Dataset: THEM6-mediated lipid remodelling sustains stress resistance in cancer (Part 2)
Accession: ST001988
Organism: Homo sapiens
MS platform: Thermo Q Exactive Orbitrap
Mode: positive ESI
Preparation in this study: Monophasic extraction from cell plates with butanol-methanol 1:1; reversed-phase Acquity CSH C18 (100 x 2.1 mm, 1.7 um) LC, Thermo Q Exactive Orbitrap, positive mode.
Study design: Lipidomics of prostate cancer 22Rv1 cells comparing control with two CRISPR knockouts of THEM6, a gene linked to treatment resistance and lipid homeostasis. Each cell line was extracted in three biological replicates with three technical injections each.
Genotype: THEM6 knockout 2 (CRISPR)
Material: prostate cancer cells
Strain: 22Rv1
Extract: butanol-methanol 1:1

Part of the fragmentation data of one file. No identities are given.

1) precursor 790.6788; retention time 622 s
86.0965(2)  184.0735(100)  185.0771(14)  186.0780(10)

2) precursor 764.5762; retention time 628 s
56.9165(4)  102.1278(100)  142.9483(21)  184.0747(8)

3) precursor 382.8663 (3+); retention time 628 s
142.9485(7)  164.9302(65)  244.8953(5)  262.9073(18)  266.8784(45)  284.8891(100)  346.8448(3)  364.8560(4)

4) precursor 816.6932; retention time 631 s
184.0735(100)  185.0773(4)  186.0774(3)

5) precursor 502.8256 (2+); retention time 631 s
88.1121(19)  164.9302(23)  202.4942(2)  266.8785(17)  284.8894(56)  288.8599(3)  306.8707(10)  368.8262(25)  386.8374(100)  404.8479(66)  490.7997(2)  696.4050(3)

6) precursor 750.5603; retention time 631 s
88.1122(100)  537.0685(2)

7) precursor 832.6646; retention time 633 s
71.0583(2)  75.0993(2)  79.1047(3)  595.5629(3)  728.6229(3)  832.6625(100)

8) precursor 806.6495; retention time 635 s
70.0106(3)  184.0738(4)  270.7108(4)  342.8341(4)  363.1515(4)  366.6964(4)  369.3670(4)  382.7178(4)  772.5577(5)  806.6486(100)

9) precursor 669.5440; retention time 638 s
59.0496(10)  213.0046(5)  514.6517(6)  631.1044(7)  669.5413(100)

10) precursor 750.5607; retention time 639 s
88.1122(100)  128.9163(2)

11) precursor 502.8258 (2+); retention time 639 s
88.1122(21)  164.9298(24)  210.0025(2)  266.8783(14)  284.8890(51)  306.8698(7)  368.8274(26)  386.8376(100)  404.8479(69)  451.6340(2)  547.7781(2)  980.9946(2)  983.1785(3)

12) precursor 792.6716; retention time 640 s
97.9326(4)  184.0735(36)  185.0773(5)  262.2539(23)  264.2690(100)  266.2291(5)  497.0602(5)  504.0674(5)  597.7903(5)  614.6208(6)  746.6139(5)

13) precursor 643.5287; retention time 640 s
59.0495(4)  393.3672(4)  402.7877(4)  545.3099(5)  643.5267(100)

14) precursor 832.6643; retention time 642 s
80.0292(5)  81.0917(4)  158.8347(5)  184.0735(11)  503.0756(7)  556.4302(6)  656.9539(6)  832.6624(100)

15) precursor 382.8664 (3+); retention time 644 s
142.9484(8)  164.9302(61)  244.8962(6)  262.9070(17)  266.8785(42)  284.8890(100)  346.8456(4)  364.8540(5)  382.8645(2)

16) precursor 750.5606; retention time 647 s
88.1122(100)  115.0765(2)  147.1946(2)  161.2096(2)  486.4080(2)  691.3005(3)  726.8920(2)

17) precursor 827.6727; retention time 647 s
184.0735(100)  185.0771(4)  686.6105(2)

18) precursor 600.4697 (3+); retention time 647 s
124.8666(2)  133.0856(23)  135.6597(2)  157.5690(3)  163.8681(3)  164.9304(3)  177.1118(17)  284.8896(9)  303.6774(4)  386.8371(34)  397.1232(4)  404.8477(100)  415.2543(44)  600.4739(8)  920.9122(5)

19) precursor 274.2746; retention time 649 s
91.3667(2)  274.2742(100)

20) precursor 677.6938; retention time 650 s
162.1943(6)  166.1229(14)  184.1340(14)  242.2846(9)  270.3154(13)  436.4182(9)  547.3300(7)  559.8554(8)  677.6937(100)

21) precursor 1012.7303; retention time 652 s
84.8945(5)  99.1235(5)  142.1142(5)  152.9100(5)  190.1735(5)  850.6814(7)  969.8887(6)  1012.7278(100)

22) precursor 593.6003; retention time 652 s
51.9221(8)  96.8964(9)  309.3279(67)  310.3090(100)  327.3370(82)  405.1752(10)  414.4920(12)  427.3724(10)  507.6117(13)  546.8685(11)  551.8454(9)

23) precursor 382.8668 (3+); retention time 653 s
142.9484(9)  164.9303(68)  244.8961(7)  262.9070(18)  266.8787(46)  284.8891(100)  346.8453(4)  364.8556(5)  382.8658(3)

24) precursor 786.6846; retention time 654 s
61.9774(7)  67.0803(7)  73.0125(7)  137.0770(7)  184.0733(97)  284.2967(11)  545.1168(8)  606.6187(100)  624.6215(9)  643.1140(8)  654.4869(8)

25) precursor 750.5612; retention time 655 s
88.1123(100)  135.9180(2)  443.5099(2)

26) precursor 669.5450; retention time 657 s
57.0409(3)  65.9967(4)  109.9060(4)  115.8688(5)  118.1123(4)  475.7762(6)  669.5433(100)

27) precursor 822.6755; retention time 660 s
57.0148(2)  184.0735(100)  497.2963(4)  822.6705(6)

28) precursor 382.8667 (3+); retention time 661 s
142.9483(8)  164.9302(74)  244.8970(6)  262.9069(20)  266.8785(47)  284.8890(100)  346.8450(4)  364.8559(4)  382.8650(3)

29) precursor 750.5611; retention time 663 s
88.1122(100)  222.8923(3)  323.0458(2)  338.2812(2)  352.9688(2)  407.7195(2)  642.7249(2)  748.4742(2)

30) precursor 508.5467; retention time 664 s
110.9506(2)  182.0800(2)  235.0994(2)  367.3212(2)  508.5458(100)

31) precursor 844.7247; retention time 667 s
184.0735(100)  185.0771(4)

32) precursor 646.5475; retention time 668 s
59.0494(5)  143.0691(6)  261.1046(6)  347.1759(10)  441.2924(60)  479.2660(6)  591.3940(12)  597.6083(6)  646.5463(100)

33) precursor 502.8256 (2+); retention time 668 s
88.1122(30)  159.2990(2)  164.9301(25)  167.2371(2)  199.6158(2)  266.8791(21)  273.5757(2)  284.8889(46)  296.2484(2)  306.8706(11)  350.1506(2)  368.8264(22)  371.9199(2)  386.8372(100)  404.8475(69)  507.2306(2)  987.7307(3)

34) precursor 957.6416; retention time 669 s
68.9277(5)  86.0964(7)  134.9662(6)  272.2233(7)  273.0223(6)  469.3521(8)  654.6138(53)  778.6079(100)  784.9176(7)  800.8795(7)  837.6797(60)

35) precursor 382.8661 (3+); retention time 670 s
142.9484(7)  164.9303(77)  244.8965(8)  262.9072(20)  266.8786(45)  284.8893(100)  346.8459(4)  364.8578(4)  382.8649(3)

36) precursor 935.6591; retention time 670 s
130.1723(9)  357.3235(8)  395.2513(9)  481.9908(10)  531.3710(11)  654.6132(52)  778.6119(100)  837.6753(59)

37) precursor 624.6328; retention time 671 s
87.9419(5)  190.2039(8)  256.1371(7)  311.2933(11)  340.3586(15)  426.8275(7)  508.7552(10)  562.8606(6)  624.6290(100)

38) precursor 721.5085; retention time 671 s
56.0193(6)  59.0607(100)  65.8985(6)  77.9118(6)  97.0566(7)  137.1485(8)  155.0241(7)  376.4492(11)  408.2876(7)

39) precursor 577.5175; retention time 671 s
71.0857(3)  157.9928(3)  245.8240(4)  406.2093(5)  427.2456(4)  441.6719(4)  514.7632(4)  577.5169(100)

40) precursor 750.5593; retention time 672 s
88.1122(100)  101.1203(2)  219.2340(2)  354.4247(2)  381.3892(2)  709.3774(4)

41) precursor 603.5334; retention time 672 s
58.7169(2)  68.3401(3)  91.3680(6)  103.1645(3)  121.0303(3)  215.4514(3)  406.8069(4)  603.5331(100)

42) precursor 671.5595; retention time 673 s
221.1371(6)  328.2735(7)  671.5593(100)

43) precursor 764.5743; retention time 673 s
69.0027(4)  84.0944(4)  102.1279(100)  157.0936(5)  472.0724(5)  477.0840(5)

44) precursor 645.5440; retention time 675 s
89.0600(5)  133.0862(4)  336.3490(2)  645.5430(100)

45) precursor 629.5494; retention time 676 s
81.0700(2)  95.0856(3)  151.9971(2)  152.0303(2)  252.2687(8)  253.2723(5)  264.2688(100)  265.2723(74)  282.2804(17)  283.2833(12)  427.9674(2)  544.9469(2)  547.5265(2)  613.6044(7)

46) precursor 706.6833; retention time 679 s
59.0608(100)  180.8926(4)  324.8050(4)  584.9705(4)

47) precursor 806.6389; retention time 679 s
70.9649(6)  195.0367(100)  264.2687(31)  493.0387(7)  612.6030(29)

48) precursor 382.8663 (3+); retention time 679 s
91.3747(2)  142.9482(9)  164.9302(71)  244.8969(7)  262.9072(19)  266.8786(43)  284.8891(100)  346.8450(5)  364.8562(5)  382.8652(3)

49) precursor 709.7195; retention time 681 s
63.2860(2)  88.1122(100)  100.8767(3)  133.4783(3)  173.2788(3)

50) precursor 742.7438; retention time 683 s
59.0495(9)  86.0590(10)  116.9845(10)  129.9909(11)  203.2472(10)  333.9529(12)  338.1417(12)  425.4806(12)  426.8337(12)  450.0027(12)  510.7673(38)  528.3513(12)  528.7823(100)  543.9945(11)  546.7889(58)  547.2226(11)  571.4648(12)  635.7513(10)

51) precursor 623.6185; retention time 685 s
236.2377(26)  237.2416(24)  252.2697(7)  264.2685(100)  265.1159(6)  265.2722(75)  282.2785(11)  386.8399(9)  408.8169(7)  426.8303(12)  605.6074(11)

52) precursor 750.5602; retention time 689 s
88.1122(100)  154.5999(2)

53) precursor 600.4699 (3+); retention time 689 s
133.0857(20)  177.1123(13)  187.9493(3)  202.2227(3)  261.1652(3)  284.8889(7)  314.1590(4)  346.1701(3)  368.8280(5)  382.8642(4)  386.8377(37)  404.8478(100)  415.2550(44)  600.4650(6)  804.2932(4)  1551.6152(5)  1604.1683(5)

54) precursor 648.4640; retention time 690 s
60.0445(2)  250.2535(7)  262.2531(100)  264.2701(9)  280.2624(15)  442.2946(3)  612.6120(2)  630.6189(11)  648.4626(90)

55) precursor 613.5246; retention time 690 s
55.0182(12)  89.0057(12)  98.0352(7)  102.9974(7)  128.9706(7)  134.9163(7)  143.0162(100)  161.0272(9)

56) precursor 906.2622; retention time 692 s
73.0471(20)  84.0476(19)  172.2195(25)  218.8078(22)  267.9882(25)  299.0616(44)  315.2964(22)  354.7507(24)  355.0682(97)  359.0283(100)  429.0924(27)  439.3981(27)  747.8672(25)  772.9847(23)

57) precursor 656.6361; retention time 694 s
51.9898(3)  71.0494(5)  145.1290(3)  262.2530(100)  280.2629(17)  290.2871(5)  383.3163(41)  551.5029(19)  656.6405(7)

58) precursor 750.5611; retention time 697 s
88.1122(100)  102.1280(2)

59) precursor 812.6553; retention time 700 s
59.9571(8)  91.0053(9)  104.9714(9)  184.0734(16)  339.2898(100)  474.3678(45)  567.7682(11)

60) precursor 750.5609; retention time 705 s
88.1122(100)  95.9745(2)  139.9510(2)  529.2056(3)  670.9116(2)

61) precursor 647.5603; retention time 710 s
441.2890(22)  523.0941(4)  647.5585(100)

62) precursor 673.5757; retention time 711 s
151.0853(8)  207.0996(11)  283.1518(11)  482.2654(8)  524.3439(7)  673.5753(100)

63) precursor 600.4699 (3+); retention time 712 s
133.0858(22)  177.1121(5)  213.5986(2)  219.2600(3)  221.1392(4)  284.8905(12)  386.8359(27)  404.8477(100)  415.2544(39)  435.4110(3)  600.4701(5)  647.8078(3)  670.5466(3)  809.2756(4)  873.0126(3)  1233.1139(4)  1574.6543(4)

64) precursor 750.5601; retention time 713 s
88.1122(100)  108.7129(2)  276.7051(2)  324.5269(2)  470.8288(2)

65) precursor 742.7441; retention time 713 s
158.1717(9)  192.0678(8)  310.2453(9)  426.8307(15)  448.8104(14)  465.5091(12)  510.7665(54)  528.7784(100)  546.7921(100)

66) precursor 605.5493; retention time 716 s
244.9255(1)  296.3053(1)  318.3065(1)  605.5486(100)

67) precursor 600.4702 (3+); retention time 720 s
133.0862(21)  165.1974(2)  166.4766(2)  177.1124(7)  195.7940(2)  221.1391(2)  234.6784(3)  281.6580(3)  284.8879(11)  382.3746(3)  386.8381(28)  404.8480(100)  415.2544(43)  484.8099(4)  532.3508(3)  600.4743(5)

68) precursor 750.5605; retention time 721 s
88.1122(100)  629.1347(2)  737.4221(2)

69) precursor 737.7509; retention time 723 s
88.1122(100)

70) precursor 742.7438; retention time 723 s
72.0380(6)  78.8824(8)  80.9029(8)  103.0759(8)  229.9093(9)  426.8304(11)  510.7641(34)  528.7781(100)  546.7892(71)

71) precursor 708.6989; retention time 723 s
50.9693(2)  59.0608(100)  121.1373(3)  335.1583(4)  551.3307(12)  607.3824(5)  663.4518(5)  690.4748(4)

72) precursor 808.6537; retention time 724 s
104.0182(7)  116.9675(9)  195.0362(100)  264.2685(38)  363.8689(7)  475.0898(8)  614.6218(37)

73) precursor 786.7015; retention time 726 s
58.9683(5)  88.1122(100)  131.9255(5)  161.0103(6)  184.0735(30)  309.2000(5)  731.8622(6)

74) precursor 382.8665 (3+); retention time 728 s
142.9483(9)  164.9302(69)  244.8963(6)  262.9071(18)  266.8785(44)  284.8890(100)  346.8451(4)  364.8555(6)  382.8668(3)
